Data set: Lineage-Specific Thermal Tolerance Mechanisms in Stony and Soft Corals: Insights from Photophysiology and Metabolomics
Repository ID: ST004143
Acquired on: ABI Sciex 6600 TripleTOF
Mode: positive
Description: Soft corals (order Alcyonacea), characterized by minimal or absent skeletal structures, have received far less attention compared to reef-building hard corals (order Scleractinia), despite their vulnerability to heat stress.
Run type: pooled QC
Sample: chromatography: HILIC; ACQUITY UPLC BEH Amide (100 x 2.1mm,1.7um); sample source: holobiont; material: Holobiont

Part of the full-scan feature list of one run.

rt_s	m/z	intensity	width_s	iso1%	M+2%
66	356.352	3.2e7	7	24	-
66	358.368	8.7e7	7	24	3
67	383.279	4.7e7	5	22	4
67	291.229	3.3e7	7	16	-
69	330.337	3.0e8	7	22	3
70	407.292	8.0e7	10	23	4
70	526.203	3.0e7	23	27	6
71	374.363	2.4e7	7	26	-
72	302.305	2.8e8	7	19	2
73	872.603	4.3e7	31	62	-
74	346.332	2.5e7	7	21	-
77	274.274	8.4e8	9	18	2
78	362.326	7.5e7	9	23	3
79	318.300	2.7e8	8	20	2
80	372.384	1.2e8	6	26	4
81	358.368	7.9e7	7	26	3
83	344.352	1.1e8	5	22	3
83	246.243	4.4e7	5	15	-
83	570.398	1.9e7	16	-	-
93	218.211	3.3e7	5	13	-
94	406.353	3.3e7	9	24	4
94	83.061	2.2e7	102	-	-
99	351.253	4.7e7	9	24	-
99	401.155	7.8e7	20	18	-
103	802.610	4.1e7	30	22	-
103	367.284	1.9e7	5	24	-
105	546.400	2.8e7	7	32	-
105	800.603	2.5e8	30	53	-
105	568.382	2.1e7	6	37	-
107	355.150	5.5e7	61	18	-
109	387.140	1.9e7	16	17	-
114	349.237	1.2e8	7	23	-
114	533.272	4.3e7	6	29	-
114	257.190	4.0e7	7	21	-
114	528.317	3.1e7	7	30	-
115	351.253	4.2e7	7	26	-
115	598.429	4.4e7	8	36	8
116	126.055	2.4e7	7	-	-
118	220.061	7.7e7	10	7	6
118	576.447	2.4e7	8	38	-
